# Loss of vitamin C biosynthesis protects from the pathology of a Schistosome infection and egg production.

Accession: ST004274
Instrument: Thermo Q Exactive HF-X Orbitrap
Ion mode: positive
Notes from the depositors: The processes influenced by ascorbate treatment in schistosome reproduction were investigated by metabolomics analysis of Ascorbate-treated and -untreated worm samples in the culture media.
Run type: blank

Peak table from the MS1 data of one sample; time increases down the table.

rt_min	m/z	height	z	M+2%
4.98	414.320	7.6e4	-	-
4.98	274.105	5.7e4	-	-
4.98	235.080	5.5e4	-	-
4.98	251.054	4.6e4	-	-
4.98	181.014	4.1e4	-	-
4.98	264.053	3.6e4	-	-
5.00	139.914	3.1e5	-	-
5.00	112.050	1.3e5	-	-
5.00	580.775	8.0e4	-	-
5.00	121.077	4.2e4	-	-
5.00	772.272	4.2e4	-	-
5.00	136.112	3.8e4	-	-
5.02	107.966	6.4e5	-	-
5.02	246.144	1.4e5	-	-
5.02	144.102	1.0e5	-	-
5.02	101.107	9.6e4	-	-
5.02	180.978	7.9e4	-	-
5.02	166.098	7.1e4	-	-
5.02	404.031	5.8e4	-	-
5.02	391.283	5.1e4	-	-
5.02	468.997	4.4e4	-	-
5.02	184.169	4.1e4	-	-
5.03	293.895	3.0e5	-	-
5.03	186.123	2.3e5	-	-
5.03	394.846	2.2e5	-	-
5.03	184.002	1.9e5	-	-
5.03	378.872	1.8e5	-	-
5.03	309.869	1.7e5	-	-
5.03	479.823	1.4e5	-	-
5.03	224.892	1.4e5	-	-
5.03	166.046	1.2e5	-	-
5.03	145.133	1.2e5	-	-
5.03	695.356	8.9e4	-	-
5.03	168.025	8.3e4	-	-
5.03	463.850	8.0e4	-	-
5.03	164.091	7.6e4	-	-
5.03	362.898	7.3e4	-	-
5.03	248.169	6.9e4	-	-
5.03	121.065	6.3e4	-	-
5.03	102.046	6.2e4	-	-
5.03	194.154	5.4e4	-	-
5.03	452.320	5.2e4	-	-
5.03	119.083	3.6e4	-	-
5.05	123.940	3.5e5	-	-
5.05	208.918	2.0e5	-	-
5.05	277.921	1.4e5	-	-
5.05	192.944	1.4e5	-	-
5.05	225.425	1.3e5	-	-
5.05	209.052	1.3e5	-	-
5.05	152.047	1.3e5	-	-
5.05	180.109	1.1e5	-	-
5.05	382.043	1.1e5	-	-
5.05	564.801	1.0e5	-	-
5.05	117.102	1.0e5	-	-
5.05	148.993	8.2e4	-	-
5.05	214.086	7.6e4	-	-
5.05	157.097	7.2e4	-	-
5.05	335.028	6.6e4	-	-
5.05	120.106	6.3e4	-	-
5.05	167.082	4.4e4	-	-
5.05	399.995	4.4e4	-	-
5.05	162.008	4.4e4	-	-
5.05	152.070	4.1e4	-	-
5.05	126.066	3.8e4	-	-
5.07	129.102	4.4e5	-	-
5.07	225.029	1.7e5	-	-
5.07	224.127	1.0e5	-	-
5.07	138.066	8.4e4	-	-
5.07	110.071	8.0e4	-	-
5.07	156.113	7.9e4	-	-
5.07	495.796	7.8e4	-	-
5.07	248.090	5.5e4	-	-
5.07	172.116	4.5e4	-	-
5.07	183.160	4.4e4	-	-
5.07	383.216	4.2e4	-	-
5.09	97.076	2.6e5	-	-
5.09	132.099	2.2e5	-	-
5.09	73.076	1.1e5	-	-
5.09	147.112	9.7e4	-	-
5.09	420.004	8.8e4	-	-
5.09	117.113	5.5e4	-	-
5.09	325.843	5.3e4	-	-
5.11	319.054	8.0e4	-	-
5.11	195.121	6.1e4	-	-
5.11	128.082	5.3e4	-	-
5.11	81.988	4.6e4	-	-
5.11	188.092	3.8e4	-	-
5.13	220.117	1.1e5	-	-
5.13	582.470	6.6e4	-	-
5.15	127.072	2.0e5	-	-
5.15	124.025	1.3e5	-	-
5.15	384.020	1.0e5	-	-
5.15	119.083	6.8e4	-	-
5.15	246.074	4.6e4	-	-
5.17	305.123	4.4e5	1	-
5.17	140.068	3.0e5	-	-
5.17	118.110	2.4e5	-	-
5.17	179.063	6.3e4	-	-
5.17	284.072	4.3e4	-	-
5.19	76.076	1.6e5	-	-
5.19	97.039	1.4e5	-	-
5.19	185.092	7.9e4	-	-
5.19	85.076	7.4e4	-	-
5.19	481.210	5.5e4	-	-
5.21	104.992	1.4e6	-	-
5.21	206.991	7.3e5	1	-
5.21	198.087	6.1e5	-	-
5.21	132.105	4.2e5	-	-
5.21	183.061	3.3e5	-	-
5.21	200.996	2.6e5	-	-
5.21	78.956	2.2e5	-	-
5.21	206.027	8.9e4	-	-
5.21	277.100	8.5e4	-	-
5.21	132.092	7.7e4	-	-
5.21	152.047	7.5e4	-	-
5.21	698.252	7.3e4	-	-
5.21	368.046	6.9e4	-	-
5.21	208.013	4.6e4	-	-
5.21	103.086	4.6e4	-	-
5.23	176.065	4.2e5	-	-
5.23	160.901	1.7e5	-	-
5.23	205.118	1.1e5	-	-
5.23	205.998	8.1e4	-	-
5.23	77.848	4.1e4	-	-
5.25	144.927	2.9e5	-	-
5.25	222.004	2.3e5	-	-
5.25	192.039	2.2e5	-	-
5.25	255.118	2.1e5	-	-
5.25	136.940	1.7e5	-	-
5.25	94.929	1.3e5	-	-
5.25	202.969	7.9e4	-	-
5.25	185.059	7.5e4	-	-
5.25	225.071	7.5e4	-	-
5.25	165.113	7.3e4	-	-
5.26	156.042	5.3e5	-	-
5.26	128.953	3.4e5	-	-
5.26	173.128	1.7e5	-	-
5.26	721.504	1.1e5	-	-
5.26	293.077	1.1e5	-	-
5.26	247.003	1.0e5	-	-
5.26	136.075	5.3e4	-	-
5.26	314.146	3.6e4	-	-
5.28	171.027	2.2e5	-	-
5.28	262.981	1.1e5	-	-
5.28	271.096	1.1e5	-	-
5.28	139.018	6.8e4	-	-
5.28	334.054	6.3e4	-	-
5.28	127.050	5.4e4	-	-
5.30	250.050	1.4e6	1	-
5.30	204.994	1.3e6	-	-
5.30	155.054	6.9e5	-	-
5.30	206.077	6.2e5	-	-
5.30	140.068	4.6e5	-	-
5.30	140.002	3.9e5	-	-
5.30	132.074	2.3e5	-	-
5.30	252.170	1.4e5	-	-
5.30	196.004	1.1e5	-	-
5.30	185.021	9.1e4	-	-
5.30	118.077	6.4e4	-	-
5.30	241.049	5.3e4	-	-
5.30	109.101	5.3e4	-	-
5.30	179.053	4.5e4	-	-
5.32	176.139	1.3e6	1	-
5.32	156.933	4.9e5	-	-
5.32	132.130	2.7e5	-	-
5.32	199.039	2.6e5	-	-
5.32	118.110	2.1e5	-	-
5.32	446.118	1.9e5	-	-
5.32	134.117	1.3e5	-	-
5.32	146.018	1.1e5	-	-
5.32	105.074	9.6e4	-	-
5.32	118.076	9.5e4	-	-
5.32	126.102	9.1e4	-	-
5.32	118.096	9.0e4	-	-
5.32	430.087	9.0e4	-	-
5.32	300.180	7.4e4	-	-
5.32	118.096	7.3e4	-	-
5.32	223.058	6.8e4	-	-
5.32	431.084	6.2e4	-	-
5.32	132.115	5.6e4	-	-
5.32	158.012	5.5e4	-	-
5.32	171.076	4.9e4	-	-
5.32	77.814	4.0e4	-	-
5.34	119.089	1.5e6	1	-
5.34	197.000	4.6e5	-	-
5.34	208.990	4.3e5	-	-
5.34	118.084	4.3e5	-	-
5.34	132.099	3.9e5	-	-
5.34	132.111	1.2e5	-	-
5.34	135.002	1.2e5	-	-
5.34	163.968	1.1e5	-	-
5.34	195.122	1.0e5	-	-
5.34	239.094	9.2e4	-	-
5.34	129.066	8.3e4	-	-
5.34	72.044	6.5e4	-	-
5.36	355.069	1.8e5	-	-
5.36	118.090	1.7e5	-	-
5.36	128.107	1.5e5	-	-
5.36	118.094	1.3e5	-	-
5.36	118.078	1.1e5	-	-
